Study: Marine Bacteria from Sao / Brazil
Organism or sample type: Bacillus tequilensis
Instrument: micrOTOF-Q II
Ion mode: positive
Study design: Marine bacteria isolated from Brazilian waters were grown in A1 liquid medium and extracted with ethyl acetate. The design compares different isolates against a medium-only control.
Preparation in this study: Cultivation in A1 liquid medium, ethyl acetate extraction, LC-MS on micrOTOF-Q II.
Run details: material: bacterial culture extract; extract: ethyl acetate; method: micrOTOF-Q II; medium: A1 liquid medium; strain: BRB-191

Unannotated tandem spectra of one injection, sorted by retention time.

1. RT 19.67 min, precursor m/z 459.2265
dominant:
312.159, 319.144
major:
106.064, 154.064, 282.115, 283.120, 301.136, 313.165, 320.153
minor:
284.125

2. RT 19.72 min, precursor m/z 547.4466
dominant:
511.423, 529.438
major:
512.428, 530.442, 547.445
minor:
105.068, 257.098, 513.425
trace:
106.066, 545.297

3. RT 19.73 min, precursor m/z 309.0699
dominant:
267.061, 295.054, 309.070
major:
249.048
minor:
106.066, 205.078, 248.038, 268.061, 277.046, 296.048

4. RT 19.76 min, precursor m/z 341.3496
dominant:
341.351
major:
296.295
minor:
270.147, 297.295
trace:
105.069, 131.080, 298.298, 323.265

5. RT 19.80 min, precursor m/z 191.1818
dominant:
105.068, 119.048
major:
91.046, 93.066, 106.070, 107.083, 109.096, 121.094, 133.100, 135.139

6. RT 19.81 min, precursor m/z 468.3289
dominant:
355.265
minor:
270.148, 326.174, 328.189, 356.268, 373.270, 374.280, 395.312, 415.305, 466.272

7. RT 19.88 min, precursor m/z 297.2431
dominant:
105.067, 107.081, 135.119
major:
91.047, 95.080, 106.075, 109.109, 121.100, 297.242
minor:
111.082

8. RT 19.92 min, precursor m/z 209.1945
dominant:
115.055
major:
91.049, 95.077, 107.084, 109.107
minor:
112.109, 122.057, 135.114, 140.045, 168.069

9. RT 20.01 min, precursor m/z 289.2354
dominant:
91.044, 105.064, 109.099
major:
93.057, 97.063, 104.052, 117.047, 118.074, 119.075, 257.097

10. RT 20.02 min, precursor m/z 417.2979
dominant:
106.064
major:
321.253
minor:
107.073, 109.098, 119.084, 265.143, 339.267, 381.281, 399.295, 415.299

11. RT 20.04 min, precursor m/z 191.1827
dominant:
105.068
major:
91.049, 107.081, 119.084
minor:
103.053, 104.060, 106.087, 117.064, 134.102, 135.112

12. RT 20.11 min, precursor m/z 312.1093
dominant:
312.112
minor:
140.051, 167.065
trace:
105.069, 141.049, 168.059, 185.062, 266.181, 279.101, 294.063

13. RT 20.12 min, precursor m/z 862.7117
dominant:
369.314, 370.315
major:
371.313, 387.324, 388.326, 440.371, 441.369, 846.680
minor:
442.368, 848.694

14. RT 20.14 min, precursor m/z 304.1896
dominant:
106.067, 304.190
minor:
107.070, 274.175
trace:
117.055, 121.007, 146.062, 262.109, 267.100, 287.118

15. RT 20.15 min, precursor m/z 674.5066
dominant:
674.510
major:
657.487, 658.473
minor:
291.235, 345.159, 383.194, 407.292, 408.302, 425.292, 465.358

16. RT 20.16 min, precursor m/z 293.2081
dominant:
106.074, 107.063, 115.050, 121.061, 128.045, 140.967, 144.951, 150.021, 259.081, 291.271

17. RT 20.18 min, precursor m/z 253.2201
dominant:
109.103, 113.061
major:
95.081, 102.074, 103.054, 106.059, 107.076, 127.071, 130.067, 141.088

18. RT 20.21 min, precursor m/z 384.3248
dominant:
368.221
major:
384.327
minor:
105.067, 369.221
trace:
107.085, 109.098, 274.214, 382.265

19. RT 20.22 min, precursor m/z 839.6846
dominant:
384.326, 385.330, 402.335, 420.347, 421.349
major:
403.340
minor:
386.332, 404.347, 422.353, 839.688

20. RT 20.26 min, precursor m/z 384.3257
dominant:
368.222, 384.326
minor:
105.069, 107.081, 119.087, 274.217, 325.296, 342.319, 369.245, 382.262

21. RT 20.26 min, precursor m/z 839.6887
dominant:
384.326, 402.334, 420.346, 421.351
major:
385.329, 403.342
minor:
386.331, 404.343, 422.348, 839.688

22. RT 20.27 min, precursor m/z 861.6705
dominant:
442.329, 443.332
minor:
444.333

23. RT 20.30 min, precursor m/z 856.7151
dominant:
384.325, 385.328, 420.347
major:
402.336, 421.350, 442.328, 840.690
minor:
403.336, 437.375, 841.694

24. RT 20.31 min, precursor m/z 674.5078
dominant:
674.502
major:
657.474
minor:
117.089, 291.217, 349.252, 407.300, 465.336, 658.481, 659.486
trace:
106.062

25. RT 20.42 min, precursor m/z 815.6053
dominant:
369.279, 387.289, 388.293
major:
370.282, 405.297
minor:
337.247, 338.250, 371.286, 389.297, 406.299

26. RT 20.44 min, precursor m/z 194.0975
dominant:
91.050
major:
93.057, 95.049, 107.044, 135.139, 194.101
minor:
92.085, 103.071, 109.047, 128.931

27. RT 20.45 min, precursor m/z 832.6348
dominant:
369.277, 440.336, 441.338
major:
370.282, 387.289, 388.292
minor:
405.302, 406.305, 442.335, 445.294

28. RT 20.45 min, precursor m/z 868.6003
dominant:
446.289, 447.297
major:
445.288, 448.294
minor:
320.230, 413.298, 440.320, 446.111, 449.253, 691.465

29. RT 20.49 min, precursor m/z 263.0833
dominant:
140.049
major:
263.082
minor:
113.038, 141.053, 167.062, 185.069
trace:
115.051, 116.050

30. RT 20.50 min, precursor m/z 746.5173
dominant:
746.522
major:
728.461
minor:
105.067, 125.001, 299.141, 321.213, 393.172, 445.283, 711.229, 729.481

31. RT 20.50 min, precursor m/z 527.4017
dominant:
527.400
minor:
110.063, 341.282, 355.256, 359.298, 369.360, 443.130, 455.324, 473.371, 525.255

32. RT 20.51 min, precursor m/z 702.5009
dominant:
702.498
minor:
269.132, 302.164, 311.149, 316.107, 413.265, 415.260, 515.378, 685.453, 700.283

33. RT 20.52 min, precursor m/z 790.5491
dominant:
790.554
major:
401.219
minor:
340.317, 368.245, 390.222, 400.221, 402.235, 406.182, 508.172, 581.283

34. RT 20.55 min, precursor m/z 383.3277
dominant:
365.323
major:
105.069, 107.084, 366.210
minor:
95.080, 133.099, 283.238, 367.215, 368.207, 381.266

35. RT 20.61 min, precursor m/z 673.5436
dominant:
283.240, 657.479
major:
291.217, 301.248, 337.230
minor:
302.251, 349.261, 407.308, 465.349, 658.484

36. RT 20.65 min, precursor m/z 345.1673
dominant:
345.169
major:
326.184
minor:
106.061, 120.062, 125.057, 131.091, 327.240, 328.191, 329.121, 343.150

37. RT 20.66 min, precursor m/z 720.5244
dominant:
720.522
minor:
398.201, 407.197, 436.243, 684.412, 702.423
trace:
397.185, 408.297, 550.140, 685.430

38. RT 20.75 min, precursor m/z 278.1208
dominant:
105.069
minor:
103.053, 106.072
trace:
278.117

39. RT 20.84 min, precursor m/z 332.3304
dominant:
332.332
minor:
91.050
trace:
92.054, 240.265

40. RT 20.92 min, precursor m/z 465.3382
dominant:
142.065
major:
160.075
minor:
105.069, 115.054, 143.076, 145.098, 264.131, 395.296, 397.304, 413.297

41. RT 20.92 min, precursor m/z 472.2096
dominant:
472.211
minor:
105.066, 106.062, 311.119, 313.136, 319.130, 330.190, 398.317, 417.333, 453.307

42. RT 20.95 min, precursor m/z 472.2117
dominant:
472.213
minor:
296.236, 313.220, 326.178, 333.117, 355.136, 388.665, 395.298, 454.319, 470.246

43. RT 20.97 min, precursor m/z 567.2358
dominant:
420.168, 531.221
major:
418.163, 421.172, 532.217, 549.222
minor:
146.064, 404.186, 407.163, 565.345

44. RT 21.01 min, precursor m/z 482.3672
dominant:
409.309
major:
410.313, 427.316, 465.339
minor:
97.064, 115.074, 157.122, 411.307, 428.317, 482.360

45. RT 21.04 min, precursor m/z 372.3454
dominant:
283.262, 372.346
minor:
284.264
trace:
370.369

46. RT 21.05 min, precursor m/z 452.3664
dominant:
383.330
major:
109.105, 363.309
minor:
105.064, 365.321, 381.319, 382.321, 384.331, 399.320, 417.341

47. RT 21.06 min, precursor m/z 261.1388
dominant:
261.138
major:
128.058
minor:
115.053, 126.046, 129.067
trace:
104.060, 116.060, 154.058, 155.063, 156.076

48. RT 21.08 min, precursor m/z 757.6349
dominant:
343.300
major:
344.302
minor:
325.287, 361.310
trace:
95.082, 109.099, 135.117, 326.292, 345.306, 362.314

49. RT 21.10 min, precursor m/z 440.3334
dominant:
369.279
major:
387.289
minor:
105.068, 370.283, 388.290
trace:
107.086, 371.281, 440.334

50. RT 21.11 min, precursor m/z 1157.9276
dominant:
401.303, 779.616
major:
402.304, 780.618
minor:
419.312, 442.329, 443.330, 781.620
trace:
403.308, 420.315

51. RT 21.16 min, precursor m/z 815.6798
dominant:
369.278, 383.329, 440.336
major:
365.319, 366.324, 384.335, 438.356
minor:
367.300, 385.317, 387.288

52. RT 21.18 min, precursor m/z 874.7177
dominant:
369.282, 440.337
major:
365.317
minor:
366.322, 370.283, 383.331, 387.293, 441.342, 454.379, 859.676

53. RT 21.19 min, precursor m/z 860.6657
dominant:
369.274, 440.336
major:
370.279, 387.295, 441.339, 443.311
minor:
368.301, 388.284, 438.355, 617.427

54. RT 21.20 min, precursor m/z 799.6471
dominant:
367.299, 369.278, 385.310
major:
349.292, 368.302, 386.315, 387.299, 403.326
minor:
350.290, 404.332

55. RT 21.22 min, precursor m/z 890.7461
dominant:
383.335, 384.341, 455.385
major:
366.314, 402.347, 454.389, 456.387, 459.352, 874.712, 875.697

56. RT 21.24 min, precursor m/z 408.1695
dominant:
261.102, 372.150, 390.159
major:
391.164
minor:
128.049, 146.060, 262.103, 370.140, 373.150
trace:
371.139

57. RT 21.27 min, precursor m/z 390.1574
dominant:
370.275, 372.156, 372.247, 390.158
major:
91.046, 105.063, 330.166, 353.241, 371.184, 373.145

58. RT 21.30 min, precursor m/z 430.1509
dominant:
430.155
minor:
296.300, 411.321, 414.295, 428.362
trace:
293.153, 309.276, 310.287, 410.299, 412.322

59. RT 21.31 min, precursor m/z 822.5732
dominant:
822.581
major:
430.160
minor:
282.197, 302.093, 418.146, 438.216, 605.982, 664.398, 805.526, 806.520

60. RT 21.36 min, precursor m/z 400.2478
dominant:
118.064
major:
260.165
minor:
104.048, 105.064, 119.069, 146.096, 261.161
trace:
117.062

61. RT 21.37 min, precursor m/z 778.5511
dominant:
778.559
minor:
309.189, 430.151, 464.241, 761.526, 762.524
trace:
121.110, 287.120, 365.320, 519.338

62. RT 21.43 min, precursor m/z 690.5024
dominant:
690.497
major:
673.478
minor:
674.472
trace:
283.178, 309.177, 341.299, 353.227, 397.253, 548.325, 688.425

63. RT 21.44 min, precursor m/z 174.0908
dominant:
118.062
major:
103.047, 104.058, 131.079

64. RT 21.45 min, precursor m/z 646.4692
dominant:
646.474
major:
629.450
minor:
333.202, 355.275, 359.226, 459.266, 503.291, 612.358, 630.459, 644.294

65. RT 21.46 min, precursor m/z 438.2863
dominant:
324.082, 336.239, 408.260
major:
105.061, 109.052, 295.137, 313.091, 383.323, 406.264, 436.318

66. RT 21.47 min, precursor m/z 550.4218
dominant:
550.418
minor:
107.052, 108.051, 307.255, 362.094, 410.208, 411.202, 532.294, 548.304, 548.434

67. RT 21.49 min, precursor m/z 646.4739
dominant:
646.472
major:
629.441
minor:
133.083, 630.451
trace:
503.315, 504.297, 541.392, 631.462, 644.229, 644.405

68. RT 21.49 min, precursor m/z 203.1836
dominant:
95.083, 105.065
minor:
93.069, 103.056, 106.070, 107.106, 109.099, 115.060, 119.078, 121.087

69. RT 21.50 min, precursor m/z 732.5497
dominant:
732.540
minor:
291.215, 307.267, 407.295, 465.331, 593.542, 715.489, 717.506, 718.489, 730.460

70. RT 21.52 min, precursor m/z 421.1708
dominant:
281.093, 421.177
major:
333.121, 389.151
minor:
105.059, 249.067, 282.102, 390.155, 391.151, 403.232

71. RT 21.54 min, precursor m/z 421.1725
dominant:
281.088, 421.178
major:
389.149
minor:
106.069, 282.108, 333.125, 335.097, 390.151, 419.228
trace:
107.079

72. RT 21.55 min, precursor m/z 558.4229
dominant:
541.389, 558.422
major:
401.150, 542.393
minor:
105.067, 372.216, 415.248, 420.166, 467.237, 556.245

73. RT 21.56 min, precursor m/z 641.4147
dominant:
307.262, 570.352, 571.365
major:
99.042, 385.148, 415.255, 588.372, 606.369, 639.373
minor:
119.078

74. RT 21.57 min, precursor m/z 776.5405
dominant:
401.301
major:
307.257, 308.267
minor:
280.148, 310.695, 353.261, 400.218, 442.314, 465.275, 570.303

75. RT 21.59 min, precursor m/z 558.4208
dominant:
541.392
major:
415.248, 542.400, 558.418
minor:
117.080, 133.084, 309.191, 353.215, 416.252, 543.393

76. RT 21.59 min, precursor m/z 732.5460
dominant:
732.541
minor:
117.089, 291.212, 307.259, 343.301, 349.254, 407.305, 715.515, 716.527, 717.528

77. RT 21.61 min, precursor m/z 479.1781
dominant:
339.096, 447.156, 479.182
minor:
265.061, 307.067, 325.076, 340.101, 343.294, 415.134, 448.156

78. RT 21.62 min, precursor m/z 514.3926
dominant:
497.368
major:
371.225, 514.392
minor:
283.154, 327.191, 343.299, 344.300, 376.192, 495.197, 498.356

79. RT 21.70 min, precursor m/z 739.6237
dominant:
343.298
major:
344.300, 737.492
minor:
105.069, 329.292, 360.128, 361.305, 365.103
trace:
325.284, 360.198

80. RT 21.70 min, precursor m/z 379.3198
dominant:
105.065, 343.303, 344.298
major:
107.081, 109.096, 124.082, 258.149, 377.226
minor:
336.186, 379.323

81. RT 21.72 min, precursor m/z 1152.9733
dominant:
401.302, 779.614
major:
343.298, 757.633
minor:
344.302, 396.345, 402.305, 442.329, 758.637, 780.615

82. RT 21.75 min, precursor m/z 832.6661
dominant:
454.351, 455.355
major:
383.292, 384.297, 401.305, 402.305
minor:
323.269, 456.354, 457.333, 459.312

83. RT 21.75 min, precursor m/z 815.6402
dominant:
401.308
major:
383.312, 402.308
minor:
343.289, 344.303, 384.296, 403.320, 419.330, 439.329, 440.302

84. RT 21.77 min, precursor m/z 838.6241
dominant:
459.306, 460.308
major:
461.302
minor:
343.305, 344.307, 368.185, 427.331, 460.099, 462.272, 463.280

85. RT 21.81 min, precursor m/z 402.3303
dominant:
383.294, 402.334
major:
384.303
minor:
91.051, 105.071, 107.083, 261.103, 323.268, 343.296, 344.301

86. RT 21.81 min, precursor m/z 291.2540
dominant:
105.062, 274.190
major:
95.083, 103.050, 117.054, 125.070, 148.072, 260.092, 261.132, 289.152

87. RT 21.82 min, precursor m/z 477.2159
dominant:
477.217
minor:
405.144, 406.139, 421.155, 434.159, 437.127, 475.279
trace:
121.096, 393.130, 433.176

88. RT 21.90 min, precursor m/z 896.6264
dominant:
460.309, 462.309
major:
321.125, 339.263, 419.362, 454.344, 459.318, 461.299, 463.280, 519.258

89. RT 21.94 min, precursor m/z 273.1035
dominant:
273.103
minor:
140.049, 167.062
trace:
106.063, 113.036, 114.054, 141.048, 147.169, 185.115, 256.112

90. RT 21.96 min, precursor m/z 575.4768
dominant:
557.470
major:
539.455, 540.449, 558.466
minor:
107.083, 283.257, 434.191, 438.175, 572.444, 573.400

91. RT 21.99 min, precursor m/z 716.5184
dominant:
716.510
minor:
117.086, 271.129, 301.115, 309.204, 338.158, 399.320, 401.290, 699.518, 714.438

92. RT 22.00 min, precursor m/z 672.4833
dominant:
413.278, 472.155, 639.341, 670.253, 670.438
major:
279.147, 383.326, 384.235, 436.214, 654.333

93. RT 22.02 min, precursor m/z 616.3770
dominant:
367.183, 541.314
major:
105.064, 106.075, 251.103, 270.088, 291.138, 327.163, 371.197, 483.276

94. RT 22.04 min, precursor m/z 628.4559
dominant:
628.453
major:
325.203
minor:
108.078, 340.163, 359.130, 373.893, 385.255, 469.335, 611.474, 626.365

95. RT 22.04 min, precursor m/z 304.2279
dominant:
105.073
major:
116.065, 117.068, 274.112, 284.203
minor:
91.047, 95.083, 118.062, 121.104, 288.105

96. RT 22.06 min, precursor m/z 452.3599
dominant:
381.314, 399.304
major:
383.301
minor:
133.102, 297.245, 363.308, 382.312, 400.295, 401.297, 417.316

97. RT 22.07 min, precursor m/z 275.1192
dominant:
273.108
major:
91.050, 130.065
minor:
104.053, 105.072, 106.065, 128.043, 133.105, 134.120, 140.046

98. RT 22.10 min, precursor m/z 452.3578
dominant:
381.313, 399.309
major:
382.317
minor:
105.072, 107.082, 339.268, 363.317, 383.302, 400.297, 401.308

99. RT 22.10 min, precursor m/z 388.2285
dominant:
388.224
minor:
105.072, 297.274, 298.304, 326.328, 335.247, 338.187, 370.303, 386.272, 386.359

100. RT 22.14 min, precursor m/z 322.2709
dominant:
280.261, 322.273
major:
263.239
minor:
95.078, 105.068, 109.094, 264.232, 281.269, 304.256
trace:
119.088
